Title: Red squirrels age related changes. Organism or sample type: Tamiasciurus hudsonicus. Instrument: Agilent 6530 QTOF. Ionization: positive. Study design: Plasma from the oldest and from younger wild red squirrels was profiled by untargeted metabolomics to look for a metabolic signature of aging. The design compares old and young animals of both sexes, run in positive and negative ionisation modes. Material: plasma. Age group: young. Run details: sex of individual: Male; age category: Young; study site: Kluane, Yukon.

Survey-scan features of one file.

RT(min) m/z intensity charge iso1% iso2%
13.69 223.131 3.3e3 - - -
13.72 440.119 3.3e3 2 43 -
13.72 383.171 3.1e3 - - -
13.73 97.989 8.4e3 - - -
13.73 276.053 6.2e3 - - -
13.73 190.563 5.7e3 2 30 -
13.73 289.051 3.3e3 - - -
13.74 133.065 1.9e4 - - -
13.74 246.022 1.6e4 1 17 -
13.74 230.050 1.4e4 1 14 -
13.74 151.076 1.3e4 1 11 -
13.74 277.042 1.2e4 1 21 -
13.74 281.137 1.1e4 - - -
13.74 339.092 9.8e3 1 23 -
13.74 380.118 8.2e3 - - -
13.74 235.029 6.6e3 - - -
13.74 287.049 5.4e3 - - -
13.74 357.131 5.2e3 1 21 -
13.74 189.023 4.8e3 1 13 -
13.74 139.019 4.8e3 - - -
13.74 396.090 4.2e3 1 26 -
13.74 209.116 1.3e4 1 12 -
13.74 136.043 6.5e3 - - -
13.74 253.067 4.0e3 - - -
13.75 187.134 7.3e3 1 11 -
13.76 196.114 8.9e3 - - -
13.76 187.133 6.8e3 1 12 -
13.77 211.130 5.3e3 - - -
13.77 180.102 3.3e3 - - -
13.78 172.116 1.5e4 - - -
13.78 171.138 3.0e3 - - -
13.79 116.052 5.1e3 - - -
13.80 411.200 5.5e3 1 23 -
13.80 317.069 3.4e3 - - -
13.90 143.960 5.1e3 - - -
13.93 203.128 1.0e4 1 16 -
13.93 423.119 6.8e3 2 50 -
13.93 409.185 3.5e3 - - -
13.94 348.239 6.3e3 - - -
14.04 747.407 6.5e3 1 49 24
14.07 249.113 3.4e3 - - -
14.07 158.007 3.3e3 - - -
14.08 253.143 8.4e3 1 14 -
14.09 213.149 4.7e3 - - -
14.10 143.963 5.1e3 - - -
14.13 188.200 3.1e3 1 20 -
14.15 564.311 4.6e3 1 37 -
14.16 439.174 1.4e4 1 26 -
14.16 399.184 6.1e3 1 26 9
14.16 417.193 5.4e3 1 26 -
14.17 399.180 5.5e3 1 29 -
14.27 422.129 2.0e4 2 54 -
14.30 383.171 7.3e3 1 19 -
14.34 241.142 1.3e4 1 15 -
14.34 209.118 5.6e3 1 21 -
14.34 187.133 4.3e3 - - -
14.34 197.118 3.5e3 1 16 -
14.34 237.111 1.1e4 1 12 -
14.34 223.131 7.0e3 - - -
14.34 209.116 6.3e3 - - -
14.34 155.107 4.3e3 1 14 -
14.34 183.138 3.5e3 - - -
14.35 367.143 3.6e3 - - -
14.36 252.158 5.8e3 - - -
14.36 212.163 4.2e3 - - -
14.36 230.175 3.9e3 - - -
14.37 248.169 1.0e4 - - -
14.41 211.131 3.6e3 - - -
14.45 163.112 1.2e4 1 14 -
14.47 462.267 3.7e3 1 31 -
14.49 422.129 1.2e4 2 57 -
14.49 423.131 3.6e3 2 35 -
14.52 261.112 6.2e3 - - -
14.64 301.072 4.2e3 1 24 -
14.66 268.189 7.9e3 1 22 -
14.66 214.180 7.9e3 1 19 -
14.66 236.163 4.9e3 - - -
14.67 422.129 1.4e4 2 50 -
14.67 253.142 6.8e3 - - -
14.69 137.060 5.5e3 - - -
14.69 475.196 1.1e4 1 28 -
14.69 435.202 7.4e3 1 26 -
14.69 313.095 3.3e3 1 21 -
14.72 261.111 1.0e4 1 17 -
14.74 521.301 3.6e3 1 36 40
14.78 358.259 4.0e3 - - -
14.80 191.164 6.3e3 - - -
14.80 375.214 4.2e3 1 27 -
14.81 223.098 1.3e4 - - -
14.82 59.050 4.2e3 - - -
14.85 238.178 6.5e3 - - -
14.85 216.196 6.1e3 1 20 -
14.85 291.159 3.0e3 - - -
14.86 301.215 3.3e3 - - -
14.93 255.115 3.3e3 1 23 -
14.95 143.962 5.6e3 - - -
14.99 158.007 3.2e3 - - -
15.01 209.118 4.6e3 - - -
15.03 221.117 5.3e3 1 16 -
15.04 391.211 6.6e3 1 26 12
15.04 301.216 3.9e3 1 22 -
15.05 389.201 3.0e3 - - -
15.07 448.306 8.2e3 1 30 -
15.10 217.143 4.3e3 1 16 -
15.12 193.158 4.9e3 - - -
15.13 233.152 1.9e4 - - -
15.14 331.082 1.1e4 1 23 6
15.14 175.148 3.4e3 - - -
15.15 353.065 3.5e3 1 27 -
15.16 245.079 1.7e4 1 16 -
15.16 177.056 6.1e3 1 12 -
15.18 143.963 5.9e3 - - -
15.20 375.216 5.1e3 1 28 16
15.20 530.304 3.6e3 1 41 16
15.21 213.149 1.2e4 1 18 -
15.21 255.209 5.3e3 1 26 -
15.21 173.132 3.6e3 - - -
15.22 347.187 4.4e3 - - -
15.22 155.571 4.1e3 2 21 -
15.30 293.175 6.6e3 1 19 -
15.32 369.155 7.0e3 1 20 -
15.32 315.165 3.8e3 - - -
15.34 384.237 4.5e3 - - -
15.35 344.244 1.7e4 1 24 -
15.35 143.960 6.4e3 - - -
15.37 439.175 7.3e3 1 26 -
15.38 149.004 3.0e3 - - -
15.44 180.136 1.9e4 1 14 -
15.45 223.131 3.4e3 - - -
15.46 255.158 7.0e3 1 15 -
15.49 328.250 4.3e3 - - -
15.49 168.983 3.1e3 - - -
15.50 477.212 5.6e3 1 30 -
15.51 349.215 4.0e3 1 23 -
15.51 455.229 3.2e3 1 27 -
15.51 279.196 3.0e3 1 29 -
15.52 271.156 3.1e3 - - -
15.54 530.304 5.5e3 1 31 -
15.54 301.216 5.5e3 1 26 -
15.55 230.096 8.9e3 1 18 -
15.55 530.308 5.0e3 1 34 -
15.55 391.210 3.6e3 1 28 -
15.56 207.136 6.6e3 1 16 -
15.56 295.155 3.3e3 - - -
15.57 233.152 8.2e3 1 16 -
15.58 193.158 3.4e3 - - -
15.60 194.118 5.2e3 - - -
15.60 315.138 4.2e3 - - -
15.60 375.085 3.0e3 1 26 -
15.61 347.222 1.2e4 1 26 -
15.61 369.205 5.4e3 1 29 17
15.65 225.147 6.0e3 - - -
15.66 185.154 4.2e3 1 15 -
15.66 373.200 4.2e3 - - -
15.66 351.215 3.0e3 1 33 -
15.68 361.203 3.8e3 - - -
15.72 251.126 1.7e4 1 15 -
15.72 211.134 4.4e3 - - -
15.73 786.156 3.3e3 1 54 -
15.74 549.234 8.9e3 1 30 9
15.75 571.217 7.0e3 - - -
15.76 477.211 7.3e3 1 27 -
15.77 437.218 7.6e3 1 33 14
15.78 387.212 5.6e3 1 24 19
15.80 359.219 4.5e3 - - -
15.81 315.136 6.9e3 1 22 -
15.82 301.216 5.5e3 1 27 -
15.85 235.165 1.9e4 1 15 -
15.85 142.966 5.3e3 - - -
15.85 177.163 4.2e3 - - -
15.85 195.173 3.7e3 - - -
15.88 786.155 3.6e3 1 51 -
15.90 172.977 1.3e4 - - -
15.91 359.199 1.6e4 1 24 -
15.92 97.969 6.3e3 - - -
15.93 255.160 1.6e4 1 17 -
15.94 272.186 6.0e3 1 18 98
15.95 139.966 3.2e3 - - -
15.95 309.075 3.0e3 1 25 -
15.96 287.093 5.9e3 1 25 -
15.96 437.218 5.5e3 1 27 14
15.96 477.213 5.0e3 - - -
15.96 387.215 3.4e3 1 24 -
15.97 237.148 4.4e3 - - -
16.04 333.207 3.6e3 1 27 -
16.05 245.115 5.6e3 1 17 -
16.05 209.117 3.8e3 - - -
16.05 373.201 3.2e3 - - -
16.06 271.087 5.6e3 - - -
16.06 133.558 3.4e3 - - -
16.06 251.130 3.4e3 - - -
16.07 223.133 7.5e3 - - -
16.07 359.219 3.6e3 - - -
16.08 493.211 3.8e3 - - -
16.10 295.191 6.8e3 1 20 -
16.10 277.145 5.7e3 - - -
16.10 255.170 3.7e3 - - -
16.14 207.137 3.7e3 - - -
16.15 237.147 9.0e3 - - -
16.15 197.153 3.1e3 - - -
